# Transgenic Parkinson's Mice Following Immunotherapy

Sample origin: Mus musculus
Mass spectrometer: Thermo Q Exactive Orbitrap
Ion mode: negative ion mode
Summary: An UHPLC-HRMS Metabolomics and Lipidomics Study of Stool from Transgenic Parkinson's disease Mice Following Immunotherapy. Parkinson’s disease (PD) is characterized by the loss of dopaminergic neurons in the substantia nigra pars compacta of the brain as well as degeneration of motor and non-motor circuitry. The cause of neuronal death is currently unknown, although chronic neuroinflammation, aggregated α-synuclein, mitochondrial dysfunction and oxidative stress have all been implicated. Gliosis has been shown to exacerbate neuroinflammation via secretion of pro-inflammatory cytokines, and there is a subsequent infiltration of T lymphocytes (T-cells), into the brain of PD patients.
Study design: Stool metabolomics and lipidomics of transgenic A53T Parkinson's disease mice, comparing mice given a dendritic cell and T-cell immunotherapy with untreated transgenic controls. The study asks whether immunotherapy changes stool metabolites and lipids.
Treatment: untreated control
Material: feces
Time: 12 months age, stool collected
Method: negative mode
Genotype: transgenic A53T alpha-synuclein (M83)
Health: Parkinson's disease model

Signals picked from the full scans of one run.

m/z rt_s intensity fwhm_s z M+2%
529.816 9 3.1e4 12 - -
500.802 9 2.2e4 8 - -
748.725 9 1.7e4 11 - -
408.977 9 1.7e4 10 - -
269.212 9 1.6e4 11 - -
795.803 9 1.4e4 3 - -
394.975 9 4.9e4 2 - -
648.802 9 4.2e4 15 - -
530.999 9 3.6e4 2 - -
394.848 9 3.3e4 16 - -
204.897 9 1.7e4 7 - -
326.187 9 1.4e4 6 - -
304.818 9 1.4e4 4 - -
286.027 9 1.3e4 4 - -
226.969 9 1.3e4 4 - -
524.849 9 3.9e4 15 - -
806.755 9 3.8e4 14 - -
292.896 9 2.1e4 10 - -
684.790 9 1.8e4 11 - -
547.783 9 1.6e4 12 - -
475.856 9 1.3e4 4 - -
394.818 10 6.5e4 10 - -
929.698 10 2.3e4 14 - -
583.813 10 1.8e4 6 - -
816.714 10 1.4e4 6 - -
522.816 10 1.3e4 7 - -
884.701 11 2.2e4 14 - -
1010.716 11 1.9e4 14 - -
338.893 11 1.9e4 10 - -
271.228 11 1.4e4 6 - -
394.956 11 2.1e4 4 - -
427.864 11 2.0e4 7 - -
530.967 11 1.8e4 4 - -
394.685 11 1.3e4 2 - -
542.782 12 2.7e4 14 - -
291.952 12 1.9e4 13 - -
462.769 12 1.8e4 7 - -
384.915 12 1.7e4 5 - -
650.796 12 1.7e4 3 - -
882.761 12 1.7e4 8 - -
388.874 12 1.5e4 11 - -
480.927 12 1.8e4 7 - -
795.803 12 1.7e4 5 - -
512.787 12 1.5e4 4 - -
712.837 12 1.3e4 2 - -
736.832 13 2.2e4 6 - -
580.862 13 1.5e4 7 - -
717.792 13 3.0e4 16 - -
394.994 13 2.2e4 3 - -
947.749 13 2.0e4 6 - -
531.027 13 2.0e4 3 - -
394.779 13 1.8e4 3 - -
851.755 13 1.8e4 4 - -
369.921 13 1.8e4 7 - -
461.847 13 1.5e4 4 - -
878.764 13 3.1e4 9 - -
298.908 13 2.2e4 14 - -
852.764 13 2.1e4 13 - -
1078.703 13 2.0e4 6 - -
796.725 13 1.9e4 11 - -
942.729 14 3.6e4 14 - -
875.744 14 2.0e4 4 - -
405.895 14 1.9e4 10 - -
614.897 14 1.7e4 10 - -
682.885 14 1.6e4 7 - -
673.804 14 1.3e4 3 - -
394.841 14 2.2e4 15 - -
742.788 14 2.2e4 14 - -
466.837 14 2.1e4 8 - -
858.770 14 1.5e4 4 - -
813.774 15 4.5e4 12 1 -
1016.733 15 4.5e4 10 - -
745.787 15 3.2e4 14 1 -
463.842 15 2.4e4 10 - -
543.859 15 1.9e4 7 - -
854.831 15 1.5e4 4 - -
269.212 15 1.3e4 3 - -
596.819 15 4.4e4 7 - -
1068.748 15 4.1e4 6 - -
916.801 15 3.3e4 4 - -
718.856 15 3.0e4 6 - -
810.810 15 2.6e4 7 - -
794.803 15 2.3e4 9 - -
249.001 15 2.2e4 8 - -
1152.709 15 2.0e4 7 - -
407.884 15 2.0e4 14 - -
928.834 15 2.0e4 3 - -
614.828 15 1.9e4 4 - -
732.795 15 1.8e4 6 - -
750.802 15 1.7e4 5 - -
394.682 15 1.3e4 4 - -
394.791 15 1.3e4 3 - -
1006.705 15 1.3e4 2 - -
530.542 15 1.3e4 6 - -
1084.720 15 5.1e4 7 - -
818.789 15 4.4e4 8 - -
658.789 15 4.0e4 10 - -
812.807 15 2.3e4 7 - -
751.819 15 2.1e4 10 - -
475.856 15 1.5e4 4 - -
1204.722 15 1.5e4 4 - -
922.818 16 6.4e4 4 - -
870.803 16 5.0e4 7 - -
1074.766 16 2.1e4 6 - -
672.860 16 1.7e4 3 - -
936.796 16 1.6e4 2 - -
1136.735 16 1.5e4 4 - -
968.743 16 3.3e4 5 - -
615.843 16 3.0e4 15 - -
1058.793 16 3.0e4 4 - -
984.718 16 2.8e4 7 - -
838.787 16 2.6e4 7 - -
952.772 16 2.3e4 4 - -
1104.719 16 1.6e4 3 - -
718.784 16 6.1e4 6 - -
504.794 16 6.0e4 15 - -
586.829 16 5.7e4 2 1 -
656.813 16 5.7e4 7 - -
832.769 16 4.8e4 7 - -
634.891 16 4.0e4 7 - -
514.820 16 4.0e4 2 - -
816.795 16 2.7e4 7 - -
522.835 16 2.5e4 3 - -
604.799 16 2.5e4 2 - -
736.753 16 2.5e4 12 - -
670.837 16 2.4e4 4 - -
532.752 16 2.3e4 14 - -
854.758 16 2.2e4 8 - -
722.804 16 1.9e4 3 - -
226.990 16 1.7e4 7 - -
413.852 17 5.5e4 2 - -
584.806 17 5.0e4 1 - -
250.884 17 4.3e4 2 - -
250.847 17 4.0e4 2 - -
384.789 17 3.7e4 1 - -
386.858 17 3.4e4 2 - -
566.835 17 2.0e4 7 - -
349.848 17 6.7e4 3 - -
524.978 17 6.2e4 2 - -
335.873 17 5.8e4 2 - -
263.882 17 4.7e4 2 - -
207.837 18 6.6e4 2 - -
205.840 18 6.2e4 2 - -
594.242 18 4.8e4 2 - -
296.617 18 4.7e4 2 - -
297.908 18 2.9e4 2 - -
367.907 18 3.4e4 3 - -
553.285 19 6.4e4 3 - -
452.082 19 6.4e4 2 - -
565.285 19 5.6e4 2 - -
699.204 19 5.6e4 2 - -
881.400 19 5.5e4 2 - -
506.176 19 5.0e4 3 - -
317.067 19 5.0e4 1 - -
371.074 19 5.0e4 2 - -
266.090 19 4.8e4 2 - -
251.079 19 4.7e4 2 - -
482.267 19 4.7e4 2 - -
346.116 19 4.7e4 3 - -
485.223 19 4.1e4 2 - -
363.110 19 3.8e4 2 - -
387.115 19 3.6e4 2 - -
599.244 19 6.6e4 3 - -
510.998 19 6.4e4 4 - -
374.209 19 6.2e4 4 - -
521.258 19 6.2e4 3 - -
206.083 19 6.1e4 3 - -
241.109 19 6.1e4 3 - -
262.056 19 6.0e4 3 - -
441.239 19 5.9e4 2 - -
389.125 19 5.9e4 2 - -
328.188 19 5.7e4 3 - -
458.176 19 5.6e4 4 - -
263.039 19 5.5e4 2 - -
326.209 19 5.5e4 3 - -
380.083 19 5.4e4 1 - -
321.146 19 5.3e4 2 - -
451.185 19 5.3e4 1 - -
571.350 19 4.9e4 5 - -
340.225 19 4.8e4 3 - -
490.181 19 4.8e4 3 - -
361.094 19 4.6e4 1 - -
305.115 19 4.6e4 3 - -
363.160 19 4.5e4 2 - -
377.134 19 4.3e4 1 - -
597.327 19 4.2e4 15 - -
375.185 19 4.1e4 4 - -
442.181 20 6.6e4 4 - -
553.303 20 6.1e4 4 - -
363.182 20 6.1e4 4 - -
404.121 20 5.9e4 3 - -
585.329 20 5.9e4 4 - -
585.365 20 5.8e4 4 - -
264.124 20 5.8e4 3 - -
315.125 20 5.7e4 3 - -
239.129 20 5.7e4 4 - -
401.219 20 5.6e4 2 - -
315.088 20 5.6e4 2 - -
657.386 20 5.4e4 2 - -
489.123 20 5.2e4 2 - -
403.235 20 4.9e4 2 - -
570.343 20 4.6e4 4 - -
342.203 20 4.3e4 3 - -
241.120 20 4.2e4 2 - -
259.130 20 4.1e4 3 - -
203.083 20 3.8e4 2 - -
605.298 20 6.7e4 4 - -
517.318 20 6.6e4 7 - -
243.136 20 6.6e4 2 - -
540.137 20 6.5e4 3 - -
243.161 20 6.3e4 4 - -
459.223 20 6.2e4 4 - -
335.162 20 6.0e4 4 - -
541.340 20 6.0e4 5 - -
317.177 20 6.0e4 5 - -
649.321 20 5.9e4 2 - -
303.218 20 5.8e4 4 - -
381.193 20 5.4e4 4 - -
655.332 20 5.3e4 4 - -
609.330 20 5.3e4 5 - -
377.198 20 4.9e4 5 - -
323.086 20 4.9e4 2 - -
535.293 20 4.8e4 2 - -
428.165 20 4.8e4 1 - -
437.104 20 4.7e4 3 - -
402.204 20 4.1e4 4 - -
479.193 20 6.5e4 5 - -
523.293 20 6.5e4 5 - -
549.309 20 6.4e4 5 - -
517.265 20 6.2e4 3 - -
241.145 20 5.5e4 5 - -
287.161 20 5.5e4 3 - -
505.318 20 5.3e4 10 - -
331.083 20 5.2e4 5 - -
450.286 20 5.1e4 2 - -
367.044 20 4.9e4 2 - -
326.173 20 4.7e4 2 - -
461.292 20 4.4e4 6 - -
339.182 20 4.4e4 3 - -
486.207 21 6.5e4 5 - -
620.905 21 6.5e4 2 - -
426.924 21 6.4e4 2 - -
432.215 21 6.0e4 4 - -
401.155 21 5.7e4 3 - -
397.224 21 5.3e4 5 - -
539.358 21 5.2e4 6 - -
672.860 21 5.2e4 2 - -
583.350 21 5.1e4 4 - -
201.113 21 4.6e4 3 - -
587.381 21 4.3e4 2 - -
633.329 21 4.3e4 5 - -
347.150 21 4.0e4 4 - -
515.248 21 4.0e4 5 - -
447.240 21 6.7e4 3 - -
457.206 21 6.2e4 5 - -
513.253 21 4.9e4 4 - -
521.349 21 4.8e4 7 - -
305.177 21 4.4e4 4 - -
413.255 21 4.0e4 3 - -
470.213 21 6.0e4 4 - -
519.334 21 5.7e4 6 - -
641.353 21 5.2e4 4 - -
511.238 21 4.9e4 4 - -
233.944 21 3.9e4 2 - -
653.317 21 3.8e4 4 - -
525.344 22 6.1e4 4 - -
231.946 22 5.7e4 5 - -
321.171 22 5.5e4 5 - -
384.214 22 5.2e4 4 - -
299.198 22 4.9e4 4 - -
323.187 22 4.9e4 5 - -
519.297 22 4.2e4 5 - -
837.550 22 3.9e4 4 - -
374.264 22 3.9e4 2 - -
228.161 22 3.9e4 6 - -
469.243 22 5.5e4 5 - -
497.349 22 5.2e4 6 - -
454.256 22 5.0e4 5 - -
472.227 22 4.6e4 3 - -
458.213 22 4.5e4 2 - -
639.338 22 4.3e4 4 - -
211.134 22 6.3e4 4 - -
415.169 22 5.5e4 3 - -
454.323 22 5.3e4 5 - -
635.305 22 4.3e4 5 - -
389.292 22 4.1e4 5 - -
637.322 23 5.9e4 4 - -
491.302 23 5.6e4 6 - -
551.293 23 5.4e4 6 - -
383.244 23 4.5e4 6 - -
422.264 23 3.4e4 5 - -
533.348 23 6.6e4 7 - -
489.323 23 6.5e4 9 - -
629.372 23 5.7e4 4 - -
451.238 23 5.6e4 5 - -
498.244 23 4.1e4 2 - -
737.371 23 3.7e4 2 - -
299.920 23 3.3e4 3 - -
248.993 23 4.5e4 1 - -
536.367 23 3.5e4 5 - -
619.312 23 3.5e4 4 - -
502.326 23 3.4e4 5 - -
365.234 23 2.7e4 6 - -
316.258 24 5.3e4 7 - -
457.296 24 3.7e4 4 - -
473.291 24 3.6e4 8 - -
361.204 24 3.6e4 6 - -
615.299 24 6.3e4 5 - -
295.155 24 6.1e4 8 - -
621.327 24 5.3e4 5 - -
443.256 24 4.4e4 4 - -
623.342 24 3.8e4 2 - -
535.300 24 3.5e4 3 - -
441.211 24 3.4e4 2 - -
493.354 24 2.9e4 7 - -
507.333 24 5.8e4 7 - -
489.297 24 5.7e4 5 - -
335.223 24 5.4e4 16 - -
811.539 24 4.7e4 4 - -
621.199 24 3.9e4 3 - -
248.982 24 3.8e4 3 - -
489.222 24 3.3e4 2 - -
281.176 24 2.6e4 5 - -
534.252 24 2.5e4 3 - -
309.207 25 6.6e4 18 - -
651.413 25 6.2e4 6 1 -
255.160 25 6.0e4 8 - -
337.239 25 4.9e4 13 - -
477.322 25 4.8e4 7 - -
799.573 25 3.8e4 2 - -
221.801 25 3.8e4 10 - -
485.292 25 3.7e4 8 - -
563.260 25 3.7e4 4 - -
535.223 25 3.2e4 3 - -
619.433 25 3.0e4 4 - -
472.315 25 2.4e4 6 - -
385.259 25 2.4e4 4 - -
333.207 25 6.7e4 7 - -
267.160 25 5.7e4 11 - -
375.229 25 3.4e4 4 - -
633.449 26 3.8e4 5 - -
209.155 26 3.4e4 5 - -
633.123 26 2.2e4 3 - -
538.351 26 2.1e4 4 - -
485.327 26 6.3e4 10 - -
488.338 26 4.4e4 12 - -
232.987 26 2.6e4 5 - -
309.171 26 6.6e4 6 - -
248.997 26 4.2e4 4 - -
349.215 26 3.7e4 6 - -
588.291 26 2.9e4 4 - -
538.883 26 1.9e4 2 - -
384.902 27 2.7e4 15 - -
425.143 27 2.3e4 5 - -
211.888 27 2.2e4 3 - -
471.312 27 6.6e4 12 - -
223.798 27 4.5e4 11 - -
289.904 27 4.1e4 9 - -
319.192 27 3.9e4 8 - -
325.907 27 2.1e4 8 - -
672.860 27 6.1e4 10 - -
236.106 27 5.4e4 6 - -
520.942 27 5.4e4 7 - -
375.249 27 3.7e4 5 - -
384.969 27 2.6e4 22 - -
394.918 28 6.1e4 10 - -
439.159 28 5.1e4 6 - -
301.815 28 4.3e4 9 - -
394.912 28 3.9e4 9 - -
230.766 28 3.6e4 9 - -
620.905 28 3.5e4 9 - -
534.320 28 2.2e4 5 - -
291.902 28 1.8e4 3 - -
565.275 28 5.9e4 6 - -
434.264 28 3.7e4 6 - -
494.884 28 2.9e4 9 - -
346.859 28 2.8e4 6 - -
504.371 28 2.6e4 7 - -
339.200 28 2.4e4 4 - -
376.068 28 2.1e4 3 - -
523.917 28 1.9e4 3 - -
302.820 28 1.6e4 3 - -
461.328 29 4.1e4 13 - -
299.817 29 3.2e4 9 - -
867.093 29 3.1e4 3 - -
459.274 29 2.6e4 6 - -
463.344 29 2.6e4 11 - -
578.870 29 2.3e4 10 - -
250.884 29 2.0e4 6 - -
265.877 29 4.7e4 12 - -
512.826 29 3.3e4 9 - -
242.028 29 2.7e4 4 - -
658.811 29 2.6e4 5 - -
386.859 29 2.2e4 6 - -
750.802 29 2.1e4 4 - -
614.828 29 2.0e4 5 - -
460.883 29 6.3e4 10 - -
235.170 29 4.8e4 6 - -
239.129 29 4.4e4 6 - -
233.891 29 4.2e4 9 - -
